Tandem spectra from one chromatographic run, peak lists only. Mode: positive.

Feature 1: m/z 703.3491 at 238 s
    (79.019,100)
    (143.087,27)
    (145.099,14)
    (159.117,15)
    (161.133,10)
    (176.085,10)
    (181.100,26)
    (183.118,20)
    (185.133,30)
    (194.109,11)
    (195.121,16)
    (197.131,11)
    (201.125,16)
    (211.115,19)
    (222.130,10)
    (229.126,24)
    (231.141,15)
    (247.133,15)
    (253.125,15)
    (273.162,11)
    (281.155,15)
    (299.131,40)
    (300.134,18)
    (345.179,24)
    (395.249,11)
    (413.247,25)
    (431.263,47)
    (432.258,11)
    (459.257,41)
    (460.259,13)
    (473.274,14)
    (477.270,54)
    (478.267,12)
    (503.289,12)
    (519.286,18)
    (537.283,32)

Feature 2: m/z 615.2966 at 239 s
    (79.021,100)
    (119.084,6)
    (143.086,16)
    (145.103,8)
    (149.059,6)
    (157.102,10)
    (159.116,17)
    (168.095,7)
    (175.075,6)
    (183.117,22)
    (184.120,5)
    (185.134,7)
    (195.118,8)
    (207.117,6)
    (209.132,5)
    (211.112,17)
    (229.123,25)
    (231.139,7)
    (247.133,16)
    (253.123,9)
    (281.120,7)
    (299.129,21)
    (345.186,14)
    (391.193,9)
    (413.251,18)
    (414.255,6)
    (415.267,9)
    (431.260,43)
    (432.265,13)
    (433.279,6)
    (449.272,6)
    (459.255,26)
    (460.257,8)
    (477.267,38)
    (478.273,10)
    (537.289,19)

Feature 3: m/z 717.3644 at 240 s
    (79.020,100)
    (105.071,7)
    (131.086,7)
    (143.086,9)
    (145.101,7)
    (149.060,7)
    (157.102,10)
    (159.081,8)
    (159.117,22)
    (175.075,7)
    (183.117,17)
    (185.135,10)
    (209.132,7)
    (211.111,22)
    (229.123,25)
    (231.139,13)
    (247.135,18)
    (253.122,6)
    (281.118,8)
    (299.129,26)
    (327.175,6)
    (345.185,19)
    (391.193,14)
    (413.251,22)
    (414.255,7)
    (415.262,7)
    (431.259,59)
    (432.263,15)
    (433.272,8)
    (459.254,45)
    (460.258,13)
    (477.267,92)
    (478.269,22)
    (519.277,16)
    (537.289,41)
    (538.291,9)

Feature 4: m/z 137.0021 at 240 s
    (77.992,63)
    (86.994,68)
    (94.951,15)
    (95.012,100)
    (95.999,99)
    (96.860,6)
    (104.016,42)
    (116.002,45)
    (125.012,32)

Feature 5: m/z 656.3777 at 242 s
    (107.085,22)
    (119.085,18)
    (129.071,20)
    (131.085,21)
    (143.087,34)
    (159.080,23)
    (159.116,62)
    (175.072,22)
    (183.118,80)
    (184.119,22)
    (185.134,37)
    (189.097,20)
    (207.116,22)
    (211.112,20)
    (213.130,20)
    (227.099,26)
    (229.126,49)
    (231.134,56)
    (249.140,25)
    (253.124,19)
    (263.110,20)
    (271.123,23)
    (284.154,19)
    (299.134,41)
    (413.167,19)
    (413.193,25)
    (413.245,28)
    (431.257,44)
    (433.266,28)
    (459.258,18)
    (477.267,100)
    (479.275,37)
    (493.304,23)
    (537.284,21)
    (537.314,32)
    (539.315,39)

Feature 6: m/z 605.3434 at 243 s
    (134.105,3)
    (135.084,3)
    (143.087,8)
    (171.070,3)
    (175.107,2)
    (185.133,2)
    (193.130,2)
    (220.071,2)
    (253.119,3)
    (255.136,14)
    (256.144,2)
    (267.162,2)
    (269.106,3)
    (271.130,100)
    (272.138,22)
    (281.119,2)
    (314.134,3)
    (321.941,2)
    (325.132,2)
    (343.142,2)
    (371.207,2)
    (373.197,40)
    (374.204,11)
    (375.244,2)
    (409.202,2)
    (416.224,2)
    (417.286,2)
    (441.246,2)
    (456.795,2)
    (459.259,5)
    (461.323,3)
    (503.278,51)
    (504.213,3)
    (504.283,13)
    (519.275,3)
    (526.044,2)

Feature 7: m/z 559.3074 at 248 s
    (79.020,100)
    (80.021,10)
    (85.065,10)
    (107.087,10)
    (119.089,9)
    (121.064,5)
    (132.090,6)
    (143.085,31)
    (145.105,5)
    (147.080,5)
    (148.082,6)
    (157.103,23)
    (158.105,6)
    (159.079,11)
    (159.118,24)
    (160.122,7)
    (161.128,5)
    (163.078,7)
    (165.071,6)
    (175.044,5)
    (175.075,25)
    (177.112,6)
    (185.135,59)
    (186.127,9)
    (187.149,13)
    (189.083,7)
    (195.119,6)
    (213.130,19)
    (231.138,50)
    (232.141,24)
    (233.154,51)
    (234.159,10)
    (249.149,26)
    (434.270,6)
    (435.286,24)
    (481.306,13)

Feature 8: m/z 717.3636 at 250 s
    (79.020,100)
    (119.086,19)
    (131.083,14)
    (143.085,31)
    (157.101,34)
    (159.117,49)
    (173.132,21)
    (183.117,41)
    (185.131,28)
    (187.111,19)
    (195.116,20)
    (209.134,15)
    (211.111,21)
    (229.124,39)
    (231.139,21)
    (247.133,22)
    (299.129,28)
    (345.185,20)
    (357.188,30)
    (371.203,14)
    (413.249,59)
    (414.257,21)
    (415.273,18)
    (431.262,38)
    (432.265,15)
    (441.250,17)
    (459.255,67)
    (473.271,64)
    (474.275,17)
    (477.266,76)
    (478.272,26)
    (501.266,65)
    (519.274,53)
    (520.278,14)
    (537.289,62)
    (617.276,29)

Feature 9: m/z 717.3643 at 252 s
    (79.021,81)
    (129.070,17)
    (131.087,23)
    (143.086,39)
    (145.101,29)
    (155.085,22)
    (157.102,89)
    (159.117,36)
    (173.134,25)
    (175.077,18)
    (183.115,44)
    (185.132,73)
    (189.090,24)
    (195.120,24)
    (207.118,21)
    (211.111,22)
    (229.123,67)
    (231.137,38)
    (247.131,28)
    (345.191,18)
    (389.251,28)
    (413.246,27)
    (423.216,22)
    (431.257,78)
    (432.270,20)
    (433.272,24)
    (449.266,18)
    (459.253,64)
    (473.274,19)
    (477.263,100)
    (478.270,22)
    (479.288,52)
    (491.286,22)
    (501.264,18)
    (519.272,34)
    (537.282,53)

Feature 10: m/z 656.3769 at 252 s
    (143.086,45)
    (144.092,15)
    (145.097,24)
    (157.100,50)
    (159.117,31)
    (175.077,29)
    (183.117,21)
    (185.134,100)
    (187.149,18)
    (195.115,17)
    (201.092,16)
    (211.113,24)
    (212.117,20)
    (213.126,17)
    (229.118,37)
    (231.138,48)
    (247.125,16)
    (253.125,16)
    (297.175,15)
    (311.166,16)
    (395.241,19)
    (403.191,19)
    (413.257,25)
    (415.266,15)
    (431.257,53)
    (449.270,15)
    (459.260,55)
    (473.268,18)
    (475.282,16)
    (477.264,82)
    (479.281,36)
    (501.271,18)
    (503.272,17)
    (519.278,23)
    (537.286,22)
    (538.295,25)

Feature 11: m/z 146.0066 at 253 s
    (71.004,46)
    (72.940,46)
    (77.000,33)
    (78.996,100)
    (85.875,43)
    (85.997,60)
    (86.975,55)
    (94.953,16)
    (95.012,85)
    (97.003,59)
    (104.020,68)
    (123.947,45)

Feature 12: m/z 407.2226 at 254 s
    (73.064,13)
    (91.053,43)
    (93.038,4)
    (105.074,3)
    (115.054,7)
    (117.070,100)
    (118.078,7)
    (123.041,4)
    (128.060,3)
    (129.069,4)
    (131.072,4)
    (150.043,5)
    (151.942,4)
    (154.075,3)
    (157.057,5)
    (159.081,5)
    (167.088,9)
    (169.068,5)
    (173.101,3)
    (175.092,8)
    (185.056,4)
    (185.092,5)
    (195.076,6)
    (201.088,3)
    (202.101,4)
    (203.066,7)
    (229.091,3)
    (230.120,3)
    (317.154,29)
    (318.148,6)
    (319.155,4)
    (329.083,3)
    (335.159,42)
    (347.147,3)
    (355.039,3)
    (365.689,5)

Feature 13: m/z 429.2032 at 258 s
    (91.127,3)
    (117.063,6)
    (132.996,5)
    (133.031,4)
    (153.959,4)
    (168.874,2)
    (168.938,5)
    (172.952,6)
    (180.147,5)
    (195.055,4)
    (197.120,4)
    (211.141,6)
    (214.045,4)
    (220.014,5)
    (226.056,8)
    (228.205,5)
    (232.056,6)
    (236.866,3)
    (238.170,3)
    (289.240,5)
    (299.178,4)
    (303.076,4)
    (311.294,10)
    (313.144,9)
    (340.250,7)
    (352.172,4)
    (357.077,4)
    (357.146,100)
    (358.150,28)
    (359.155,6)
    (371.155,6)
    (389.123,4)
    (392.318,4)
    (397.803,7)
    (424.703,6)
    (425.812,2)

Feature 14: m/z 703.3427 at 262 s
    (133.087,3)
    (144.097,3)
    (157.100,2)
    (171.075,2)
    (181.184,2)
    (184.022,2)
    (185.099,4)
    (211.117,2)
    (215.116,3)
    (261.158,3)
    (275.094,2)
    (301.203,2)
    (313.141,90)
    (314.142,7)
    (321.112,4)
    (322.112,2)
    (354.810,2)
    (381.133,11)
    (415.212,29)
    (416.216,5)
    (453.289,3)
    (497.267,81)
    (498.181,2)
    (498.272,23)
    (499.263,3)
    (499.300,7)
    (500.313,3)
    (541.258,26)
    (542.260,6)
    (543.279,5)
    (544.294,2)
    (557.310,4)
    (601.281,26)
    (602.287,9)
    (603.289,3)
    (703.351,100)

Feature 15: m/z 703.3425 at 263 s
    (79.059,9)
    (90.975,6)
    (95.112,7)
    (123.074,5)
    (131.048,6)
    (143.084,10)
    (184.078,5)
    (196.115,5)
    (212.120,6)
    (221.143,9)
    (226.944,6)
    (237.086,5)
    (313.143,92)
    (314.126,8)
    (314.154,14)
    (321.109,15)
    (356.887,8)
    (381.136,9)
    (389.260,7)
    (399.146,10)
    (415.212,39)
    (416.206,8)
    (474.269,6)
    (497.235,23)
    (497.274,78)
    (498.274,12)
    (503.306,9)
    (541.251,34)
    (542.257,16)
    (601.279,24)
    (601.327,7)
    (602.278,11)
    (603.287,7)
    (636.230,7)
    (685.543,7)
    (703.350,100)

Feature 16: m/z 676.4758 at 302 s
    (84.044,4)
    (84.081,2)
    (105.071,2)
    (117.069,3)
    (128.064,2)
    (129.072,5)
    (131.085,4)
    (142.079,10)
    (143.085,4)
    (145.101,9)
    (147.115,2)
    (148.118,2)
    (149.132,3)
    (157.101,12)
    (175.114,5)
    (280.302,6)
    (282.316,100)
    (283.320,19)
    (284.329,2)
    (296.332,3)
    (297.332,2)
    (298.312,41)
    (299.314,7)
    (304.303,4)
    (322.311,49)
    (323.316,11)
    (324.319,2)
    (368.279,2)
    (368.319,11)
    (369.324,2)
    (498.438,3)
    (500.430,2)
    (544.439,23)
    (545.439,5)
    (658.480,2)
    (676.483,81)

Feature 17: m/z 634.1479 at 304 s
    (115.964,1)
    (129.051,1)
    (162.907,2)
    (167.922,1)
    (182.036,1)
    (230.044,1)
    (230.857,1)
    (237.231,1)
    (287.002,1)
    (287.032,1)
    (300.058,1)
    (315.150,1)
    (315.207,2)
    (323.830,1)
    (337.275,1)
    (361.052,1)
    (364.022,1)
    (372.106,2)
    (382.862,2)
    (403.228,1)
    (405.379,1)
    (415.279,1)
    (468.101,1)
    (474.981,1)
    (483.263,1)
    (499.174,1)
    (516.984,1)
    (519.398,2)
    (533.386,1)
    (574.521,1)
    (587.407,2)
    (619.408,2)
    (626.339,1)
    (632.180,3)
    (632.600,2)
    (634.152,100)

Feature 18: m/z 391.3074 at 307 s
    (75.025,3)
    (77.005,2)
    (77.035,1)
    (79.022,13)
    (82.013,1)
    (95.016,1)
    (97.032,1)
    (104.929,1)
    (105.045,2)
    (114.028,1)
    (115.056,1)
    (117.071,3)
    (125.135,1)
    (147.083,1)
    (150.988,1)
    (156.884,2)
    (180.947,1)
    (184.890,1)
    (187.131,1)
    (208.970,2)
    (219.056,1)
    (242.823,2)
    (249.751,3)
    (303.846,1)
    (314.291,1)
    (335.118,1)
    (337.763,1)
    (350.857,2)
    (358.386,1)
    (374.162,1)
    (389.693,1)
    (391.307,100)

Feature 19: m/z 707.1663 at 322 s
    (149.064,1)
    (150.049,1)
    (157.024,1)
    (167.054,1)
    (169.052,1)
    (223.068,1)
    (225.049,2)
    (227.042,1)
    (285.014,1)
    (287.010,1)
    (299.051,1)
    (301.061,1)
    (302.055,1)
    (310.335,1)
    (356.075,1)
    (358.069,1)
    (359.068,1)
    (371.159,1)
    (375.088,1)
    (431.072,1)
    (444.299,1)
    (488.292,1)
    (569.291,1)
    (707.172,100)

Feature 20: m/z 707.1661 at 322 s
    (73.049,1)
    (75.043,1)
    (79.023,1)
    (80.945,1)
    (87.033,1)
    (154.947,1)
    (170.110,1)
    (189.091,1)
    (225.058,1)
    (225.144,1)
    (227.043,3)
    (228.041,1)
    (258.040,1)
    (285.026,1)
    (285.995,1)
    (287.017,1)
    (297.832,1)
    (300.064,1)
    (303.067,1)
    (315.110,1)
    (345.159,1)
    (351.341,1)
    (358.062,1)
    (360.068,1)
    (368.792,1)
    (374.098,1)
    (375.120,1)
    (381.302,1)
    (432.101,1)
    (437.188,1)
    (541.151,1)
    (570.091,1)
    (625.044,1)
    (701.063,1)
    (704.504,1)
    (707.175,100)

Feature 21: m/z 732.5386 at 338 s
    (80.022,2)
    (85.106,3)
    (116.143,3)
    (117.077,2)
    (119.084,5)
    (129.069,5)
    (131.083,4)
    (142.077,4)
    (144.067,5)
    (145.099,4)
    (157.100,3)
    (159.086,2)
    (167.149,2)
    (175.113,3)
    (183.072,2)
    (335.047,2)
    (336.359,4)
    (338.241,3)
    (338.339,3)
    (338.379,33)
    (339.385,9)
    (352.403,4)
    (354.371,3)
    (378.303,2)
    (378.370,6)
    (379.382,3)
    (380.390,4)
    (424.384,6)
    (426.415,2)
    (556.504,6)
    (557.515,2)
    (582.496,6)
    (600.503,7)
    (655.485,2)
    (688.565,2)
    (732.544,100)

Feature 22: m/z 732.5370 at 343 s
    (84.051,5)
    (105.071,10)
    (107.082,5)
    (117.064,7)
    (143.088,4)
    (145.072,5)
    (145.096,17)
    (149.091,4)
    (157.097,17)
    (159.078,4)
    (159.117,4)
    (169.002,4)
    (171.116,4)
    (336.361,6)
    (338.302,5)
    (338.378,84)
    (339.383,20)
    (352.415,5)
    (354.373,46)
    (355.377,10)
    (361.387,4)
    (378.342,20)
    (378.377,76)
    (379.377,14)
    (380.388,12)
    (424.378,20)
    (425.388,4)
    (431.115,4)
    (517.299,4)
    (544.013,4)
    (572.513,4)
    (600.504,39)
    (601.512,10)
    (704.675,5)
    (714.530,7)
    (732.547,100)

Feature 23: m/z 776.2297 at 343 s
    (73.047,29)
    (91.060,14)
    (138.981,6)
    (149.043,15)
    (167.055,30)
    (223.060,22)
    (223.217,8)
    (224.061,6)
    (225.012,9)
    (225.042,50)
    (226.043,15)
    (227.044,13)
    (281.050,14)
    (283.036,12)
    (285.009,55)
    (286.009,22)
    (287.002,9)
    (297.085,10)
    (299.060,100)
    (300.064,22)
    (303.028,6)
    (305.011,7)
    (355.072,79)
    (356.067,39)
    (359.027,29)
    (360.031,7)
    (371.100,44)
    (372.098,8)
    (381.300,9)
    (416.032,6)
    (429.085,23)
    (437.188,7)
    (445.123,7)
    (446.117,6)
    (503.102,9)
    (522.260,6)

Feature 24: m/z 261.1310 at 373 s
    (90.956,7)
    (92.949,2)
    (104.062,4)
    (105.030,4)
    (107.043,2)
    (110.953,4)
    (123.046,3)
    (133.973,2)
    (135.113,2)
    (135.977,2)
    (136.040,2)
    (139.922,4)
    (152.984,3)
    (164.946,3)
    (166.965,2)
    (169.989,2)
    (170.989,9)
    (180.985,3)
    (189.006,2)
    (194.011,11)
    (201.040,3)
    (210.878,5)
    (219.987,3)
    (220.164,4)
    (228.891,3)
    (261.132,100)

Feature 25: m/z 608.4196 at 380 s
    (90.979,1)
    (109.033,1)
    (156.024,1)
    (163.013,1)
    (165.931,1)
    (167.142,1)
    (184.891,1)
    (200.956,1)
    (205.996,1)
    (223.207,1)
    (252.878,1)
    (268.017,1)
    (274.114,1)
    (280.296,1)
    (363.001,1)
    (372.163,1)
    (373.177,1)
    (375.931,1)
    (476.034,1)
    (481.375,1)
    (564.596,1)
    (572.187,1)
    (608.423,100)

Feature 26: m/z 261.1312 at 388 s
    (92.947,7)
    (103.976,4)
    (105.035,6)
    (105.045,6)
    (107.048,5)
    (115.968,6)
    (116.972,3)
    (121.856,6)
    (122.065,7)
    (122.939,4)
    (127.059,5)
    (128.973,5)
    (132.058,12)
    (133.079,6)
    (133.974,7)
    (134.931,5)
    (138.944,4)
    (154.946,4)
    (155.962,6)
    (156.962,4)
    (157.972,6)
    (160.926,5)
    (161.098,5)
    (162.945,3)
    (170.997,15)
    (171.997,8)
    (179.106,4)
    (191.995,3)
    (203.896,3)
    (204.112,4)
    (212.024,5)
    (228.845,4)
    (228.898,8)
    (230.866,4)
    (233.900,10)
    (261.134,100)

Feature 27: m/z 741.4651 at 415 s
    (90.976,3)
    (147.117,2)
    (163.005,3)
    (216.923,5)
    (226.957,3)
    (251.049,6)
    (257.073,2)
    (307.111,4)
    (327.080,18)
    (328.085,4)
    (363.168,2)
    (383.140,33)
    (384.145,8)
    (437.191,5)
    (439.204,62)
    (440.206,11)
    (441.220,2)
    (491.120,2)
    (494.959,2)
    (495.191,5)
    (495.269,100)
    (496.271,24)
    (497.269,3)
    (545.437,2)
    (551.277,8)
    (551.332,42)
    (552.329,11)
    (553.346,2)
    (607.324,3)
    (607.400,68)
    (608.393,20)
    (609.395,2)
    (663.457,85)
    (664.462,40)
    (665.457,9)
    (685.429,12)

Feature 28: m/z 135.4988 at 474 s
    (72.937,24)
    (73.941,11)
    (77.987,9)
    (86.995,65)
    (87.912,11)
    (88.968,8)
    (90.946,79)
    (95.009,100)
    (95.999,42)
    (97.005,8)
    (100.941,6)
    (104.011,24)
    (105.018,9)
    (107.001,16)
    (107.972,23)
    (108.012,11)
    (108.958,59)
    (115.977,7)
    (116.909,12)
    (120.938,7)
    (123.933,14)
    (125.012,9)
    (125.958,8)
    (128.951,8)
    (133.913,6)

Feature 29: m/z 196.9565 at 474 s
    (72.938,19)
    (79.019,39)
    (81.017,14)
    (88.914,6)
    (106.997,10)
    (118.926,24)
    (118.944,23)
    (119.957,10)
    (120.941,9)
    (124.992,21)
    (126.975,7)
    (134.956,100)
    (135.957,12)
    (137.923,9)
    (137.958,14)
    (149.964,7)
    (150.953,20)
    (151.928,7)
    (152.967,51)
    (153.000,10)
    (154.806,11)
    (156.939,11)
    (156.984,8)
    (168.961,21)

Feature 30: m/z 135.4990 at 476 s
    (72.937,100)
    (77.986,33)
    (86.003,63)
    (86.992,67)
    (87.904,14)
    (88.915,7)
    (89.938,9)
    (90.946,55)
    (95.009,65)
    (95.125,5)
    (95.926,6)
    (95.999,82)
    (96.064,10)
    (99.931,5)
    (102.948,6)
    (104.015,69)
    (108.955,40)
    (116.906,12)
    (118.921,14)
    (119.931,9)
    (125.010,31)
    (126.083,5)
    (130.924,6)

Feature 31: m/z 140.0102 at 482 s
    (74.944,7)
    (76.963,14)
    (78.994,47)
    (79.999,10)
    (80.993,55)
    (81.013,17)
    (85.999,13)
    (88.994,24)
    (90.986,12)
    (95.008,18)
    (96.000,12)
    (96.969,9)
    (96.992,15)
    (97.008,100)
    (99.002,69)
    (101.992,20)
    (102.052,13)
    (105.959,10)
    (108.996,12)
    (110.011,58)
    (110.982,9)
    (118.019,25)
    (119.012,15)
    (121.989,8)
    (122.969,14)
    (123.999,14)
    (126.971,13)
    (129.968,13)
    (135.960,8)

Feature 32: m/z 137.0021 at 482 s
    (69.991,2)
    (71.929,2)
    (72.940,2)
    (75.962,2)
    (76.997,4)
    (77.961,5)
    (77.987,31)
    (78.992,3)
    (81.933,2)
    (82.981,2)
    (86.004,26)
    (86.993,81)
    (87.109,2)
    (87.929,6)
    (88.002,3)
    (89.018,2)
    (89.997,2)
    (90.948,4)
    (95.009,100)
    (95.999,81)
    (97.003,9)
    (97.998,3)
    (100.940,2)
    (102.049,2)
    (102.953,4)
    (104.014,60)
    (105.003,5)
    (107.972,2)
    (107.988,2)
    (109.988,2)
    (113.023,2)
    (116.006,25)
    (116.992,2)
    (118.946,5)
    (120.966,2)
    (125.011,7)

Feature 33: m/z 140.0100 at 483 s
    (72.054,7)
    (74.981,10)
    (78.997,35)
    (80.994,34)
    (86.003,8)
    (86.993,11)
    (88.989,10)
    (93.956,13)
    (97.007,100)
    (97.987,9)
    (99.002,70)
    (101.989,9)
    (106.964,13)
    (108.974,10)
    (109.977,22)
    (110.008,5)
    (117.010,21)
    (119.012,10)
    (120.956,6)
    (124.965,41)
    (125.004,18)
    (125.974,13)
    (127.953,3)
    (127.985,6)
    (128.942,6)
    (135.990,10)
    (137.932,8)

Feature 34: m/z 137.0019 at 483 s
    (69.978,2)
    (71.006,2)
    (72.937,3)
    (76.997,5)
    (77.988,31)
    (78.009,2)
    (78.988,9)
    (80.012,5)
    (86.003,30)
    (86.993,81)
    (87.020,2)
    (87.927,5)
    (87.996,7)
    (90.948,2)
    (95.009,100)
    (95.998,60)
    (97.004,5)
    (98.033,2)
    (100.945,2)
    (104.014,50)
    (105.011,3)
    (106.999,2)
    (107.016,2)
    (108.007,4)
    (116.006,19)
    (116.911,2)
    (116.999,3)
    (118.942,2)
    (120.963,2)
    (125.011,7)

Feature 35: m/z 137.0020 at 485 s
    (71.007,8)
    (74.013,2)
    (76.997,10)
    (77.986,36)
    (78.011,5)
    (78.995,3)
    (86.003,28)
    (86.993,74)
    (87.115,3)
    (87.918,2)
    (88.001,7)
    (89.001,2)
    (93.954,2)
    (95.009,100)
    (95.034,2)
    (95.999,66)
    (97.007,8)
    (98.985,4)
    (99.006,4)
    (100.945,1)
    (102.949,6)
    (104.014,59)
    (104.070,1)
    (105.021,3)
    (107.002,6)
    (107.990,10)
    (109.985,2)
    (110.011,3)
    (116.005,17)
    (117.999,2)
    (118.993,2)
    (125.011,13)
    (127.997,2)
    (134.974,2)

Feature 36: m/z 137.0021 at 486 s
    (71.992,2)
    (74.008,3)
    (74.921,2)
    (76.998,6)
    (77.987,15)
    (78.014,2)
    (85.958,2)
    (86.003,10)
    (86.992,49)
    (87.927,4)
    (87.996,7)
    (88.993,1)
    (90.001,2)
    (94.987,5)
    (95.009,100)
    (95.998,59)
    (97.004,8)
    (97.089,2)
    (99.007,1)
    (102.952,3)
    (104.014,39)
    (107.000,1)
    (107.989,3)
    (116.006,13)
    (116.992,2)
    (118.947,3)
    (118.993,1)
    (122.971,1)
    (126.010,2)
    (133.949,2)

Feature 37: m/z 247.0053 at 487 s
    (80.993,2)
    (90.903,13)
    (98.997,2)
    (108.914,5)
    (109.977,4)
    (114.052,1)
    (122.987,2)
    (125.002,29)
    (125.972,7)
    (126.927,5)
    (127.987,7)
    (140.996,15)
    (142.002,3)
    (142.980,2)
    (143.012,33)
    (143.984,44)
    (153.893,11)
    (153.971,3)
    (155.893,3)
    (158.930,2)
    (159.008,100)
    (161.012,2)
    (166.998,2)
    (168.915,16)
    (168.992,29)
    (170.919,2)
    (171.905,23)
    (171.981,2)
    (172.905,3)
    (186.928,48)
    (187.002,58)
    (189.885,2)
    (189.916,10)
    (204.936,4)
    (208.066,2)
    (229.899,2)

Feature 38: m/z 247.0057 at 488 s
    (80.993,3)
    (90.903,7)
    (97.009,5)
    (99.003,5)
    (108.913,3)
    (109.978,3)
    (112.085,2)
    (117.011,2)
    (118.912,4)
    (125.000,11)
    (125.973,8)
    (126.925,3)
    (127.989,4)
    (139.001,2)
    (140.997,20)
    (143.012,34)
    (143.961,1)
    (143.984,32)
    (144.018,2)
    (145.006,2)
    (153.895,14)
    (154.897,2)
    (157.008,2)
    (159.007,100)
    (160.011,2)
    (168.917,15)
    (168.993,29)
    (171.905,28)
    (171.980,4)
    (172.909,2)
    (185.964,2)
    (186.889,1)
    (186.928,35)
    (187.001,41)
    (189.915,8)
    (204.937,2)

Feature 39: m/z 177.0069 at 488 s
    (76.998,4)
    (77.985,3)
    (78.986,3)
    (86.003,34)
    (86.968,1)
    (87.000,10)
    (87.997,9)
    (88.103,2)
    (95.009,100)
    (96.005,30)
    (97.003,12)
    (97.994,2)
    (101.969,2)
    (104.014,38)
    (105.011,12)
    (106.012,4)
    (107.001,3)
    (107.994,2)
    (108.995,8)
    (109.990,3)
    (116.006,22)
    (116.963,2)
    (117.005,16)
    (117.999,10)
    (125.011,11)
    (126.008,12)
    (127.006,2)
    (146.008,2)
    (147.007,11)
    (148.012,2)

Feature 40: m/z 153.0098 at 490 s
    (72.937,8)
    (78.997,41)
    (79.020,24)
    (80.997,4)
    (87.904,17)
    (88.965,5)
    (88.992,13)
    (90.947,37)
    (90.978,7)
    (92.004,7)
    (97.008,100)
    (101.014,32)
    (104.994,11)
    (106.962,4)
    (106.977,9)
    (107.994,4)
    (108.961,5)
    (108.990,5)
    (109.012,14)
    (110.019,39)
    (115.016,5)
    (118.020,4)
    (120.938,8)
    (122.919,6)
    (122.970,11)
    (123.010,16)
    (123.977,4)
    (133.966,4)
    (135.931,22)
    (138.952,13)
    (139.004,4)
    (140.981,37)
    (141.013,11)
    (141.989,8)
    (149.968,4)
    (150.951,13)

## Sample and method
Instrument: Maxis II HD Bruker q-TOF
Preparation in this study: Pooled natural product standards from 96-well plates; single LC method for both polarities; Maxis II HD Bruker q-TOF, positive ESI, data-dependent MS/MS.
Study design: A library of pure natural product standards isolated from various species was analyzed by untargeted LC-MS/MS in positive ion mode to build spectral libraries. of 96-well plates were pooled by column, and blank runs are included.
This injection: run type: standard
Project: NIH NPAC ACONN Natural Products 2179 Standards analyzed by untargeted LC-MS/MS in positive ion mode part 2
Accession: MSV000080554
